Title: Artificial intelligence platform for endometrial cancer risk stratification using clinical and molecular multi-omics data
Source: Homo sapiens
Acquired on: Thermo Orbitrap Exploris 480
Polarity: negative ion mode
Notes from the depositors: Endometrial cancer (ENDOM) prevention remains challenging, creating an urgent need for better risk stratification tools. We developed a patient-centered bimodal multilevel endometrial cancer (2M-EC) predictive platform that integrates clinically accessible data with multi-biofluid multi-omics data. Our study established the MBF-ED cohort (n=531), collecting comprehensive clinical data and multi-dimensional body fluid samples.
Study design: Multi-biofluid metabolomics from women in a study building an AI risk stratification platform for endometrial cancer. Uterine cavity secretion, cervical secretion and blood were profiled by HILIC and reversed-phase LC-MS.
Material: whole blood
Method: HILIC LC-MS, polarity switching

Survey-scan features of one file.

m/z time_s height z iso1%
151.007 60 7.9e5 - -
247.095 60 7.4e5 - -
139.040 60 6.8e5 - -
129.092 61 2.0e6 - -
616.464 61 2.0e6 - -
456.250 61 1.4e6 - -
551.409 61 5.8e5 - -
481.389 61 5.7e5 - -
605.406 61 3.1e6 1 39
597.451 61 2.2e6 - -
513.416 61 7.0e5 - -
404.361 61 6.1e5 - -
300.091 62 3.9e6 - -
504.414 62 3.8e6 - -
591.390 62 3.4e6 1 37
411.348 62 2.6e6 1 29
580.443 62 2.1e6 - -
281.241 62 2.0e6 - -
599.465 62 1.5e6 - -
523.377 62 1.5e6 - -
577.424 62 1.5e6 - -
631.434 62 1.4e6 - -
525.393 62 1.3e6 - -
389.049 62 1.2e6 - -
373.275 62 1.0e6 - -
377.270 62 8.2e5 - -
389.343 62 7.6e5 - -
595.411 62 7.6e5 - -
511.255 62 7.2e5 - -
557.383 62 6.7e5 - -
473.327 62 6.5e5 - -
518.289 62 6.3e5 - -
280.612 62 6.3e5 - -
554.429 62 6.0e5 - -
429.301 63 6.1e6 1 32
101.024 63 5.5e6 - -
504.273 63 4.5e6 1 28
213.150 63 2.9e6 - -
176.014 63 2.3e6 - -
818.587 63 8.0e5 - -
237.149 63 7.8e5 - -
199.134 63 7.2e5 - -
868.606 63 7.1e5 - -
483.310 63 7.0e5 - -
181.014 63 6.7e5 - -
477.322 63 5.8e5 - -
184.033 63 2.6e6 - -
263.129 63 2.0e6 - -
385.238 63 1.2e6 - -
125.036 63 7.1e5 - -
204.992 63 6.0e5 - -
240.075 63 4.8e5 - -
413.268 64 1.1e6 - -
413.200 64 7.0e5 - -
86.025 64 6.3e5 - -
480.273 65 1.5e6 - -
103.004 65 1.2e6 - -
241.217 65 8.6e5 - -
279.225 65 8.5e5 - -
163.076 65 7.7e5 - -
451.216 65 5.5e5 - -
112.999 65 8.4e6 - -
130.059 65 6.4e6 - -
141.092 65 5.1e6 - -
158.061 65 2.6e6 - -
112.988 65 2.0e6 - -
76.970 65 8.6e5 - -
95.952 65 8.1e5 - -
72.009 65 5.5e5 - -
427.216 66 6.2e6 - -
151.051 66 3.0e6 - -
293.034 66 1.4e6 - -
468.318 66 1.3e6 - -
400.188 66 1.2e6 - -
469.353 66 8.6e5 - -
148.040 66 7.1e5 - -
80.965 67 4.5e6 - -
117.929 67 3.2e6 - -
166.994 67 1.9e6 - -
205.029 67 1.7e6 - -
331.060 67 1.6e6 - -
201.958 67 7.3e5 - -
164.035 67 7.2e5 - -
453.395 67 7.1e5 - -
89.024 68 7.1e6 - -
600.470 68 6.0e5 - -
467.315 69 3.8e6 - -
137.011 69 1.3e6 - -
209.118 69 5.0e5 - -
399.185 69 4.4e6 - -
311.223 69 2.9e6 - -
138.003 69 2.0e6 - -
428.219 69 1.7e6 - -
236.096 69 9.8e5 - -
124.007 69 9.7e5 - -
554.429 69 5.9e5 - -
357.101 70 1.3e6 - -
270.207 70 1.2e6 - -
200.093 70 8.8e5 - -
116.080 70 7.8e5 - -
127.999 70 7.6e5 - -
312.172 70 5.9e5 - -
89.024 71 7.2e6 - -
71.014 71 3.0e6 - -
119.035 71 9.9e5 - -
183.066 71 7.9e5 - -
118.927 71 9.4e5 - -
394.304 71 8.8e5 - -
497.414 71 6.6e5 - -
481.390 71 6.0e5 - -
309.207 71 5.9e5 - -
423.312 71 5.8e5 - -
73.030 72 2.3e6 - -
213.113 73 6.2e5 - -
136.015 73 8.1e5 - -
132.923 73 6.8e5 - -
312.226 73 6.6e5 - -
403.285 73 5.6e5 - -
257.078 74 9.4e5 - -
85.004 75 1.1e6 - -
99.926 75 8.7e5 - -
169.098 75 6.8e5 - -
312.172 75 6.7e5 - -
148.040 75 6.3e5 - -
130.066 75 6.3e5 - -
196.011 75 6.3e5 - -
180.016 75 5.2e5 - -
101.934 75 4.8e5 - -
513.416 75 6.9e5 - -
145.037 75 6.4e5 - -
329.070 76 9.8e5 - -
300.039 77 2.8e6 - -
115.015 77 8.8e5 - -
487.379 77 4.9e5 - -
229.002 78 1.4e6 - -
282.992 78 1.1e6 - -
375.327 79 5.4e5 - -
193.029 79 5.4e5 - -
421.369 79 5.3e5 - -
588.435 79 4.8e5 - -
297.153 79 9.9e5 - -
611.407 79 8.5e5 - -
417.195 79 4.8e5 - -
88.004 79 4.8e5 - -
595.436 80 2.9e6 1 59
227.129 80 2.7e6 - -
577.374 80 1.5e6 - -
450.331 80 5.7e5 - -
619.488 80 5.7e5 - -
347.187 80 5.3e5 - -
106.041 81 8.6e5 - -
141.017 82 3.2e6 - -
83.025 82 7.1e5 - -
850.596 82 7.0e5 - -
419.353 82 5.2e5 - -
169.014 83 7.6e5 - -
172.106 83 5.3e5 - -
83.014 83 5.6e6 - -
343.086 83 2.3e6 - -
182.022 83 8.4e5 - -
389.049 85 5.5e6 - -
617.476 85 5.5e6 1 41
140.010 85 3.4e6 - -
215.002 85 2.7e6 - -
600.285 85 2.3e6 - -
191.020 85 1.7e6 - -
184.000 86 5.6e6 - -
280.051 86 3.9e6 - -
219.139 86 2.8e6 - -
112.999 86 2.2e6 - -
401.343 86 2.0e6 - -
441.300 86 1.9e6 - -
564.435 86 1.9e6 - -
633.449 86 1.5e6 - -
347.186 86 1.4e6 - -
159.103 87 6.8e6 - -
119.976 87 6.1e6 - -
165.092 87 3.8e6 - -
432.320 87 3.6e6 - -
215.165 87 2.8e6 - -
441.359 87 2.5e6 - -
125.024 87 2.3e6 - -
186.077 87 2.0e6 - -
411.348 87 1.9e6 - -
453.301 87 1.7e6 - -
421.369 87 1.6e6 - -
490.362 87 8.0e6 - -
487.343 87 7.9e6 1 34
284.268 87 6.5e6 - -
451.380 87 5.2e6 1 45
81.035 87 5.1e6 - -
129.019 87 4.2e6 - -
213.150 87 4.0e6 - -
285.215 87 3.8e6 - -
531.442 87 3.8e6 1 47
568.466 87 3.7e6 - -
449.329 87 3.7e6 - -
313.238 87 3.5e6 - -
469.331 87 3.3e6 - -
527.411 87 3.2e6 - -
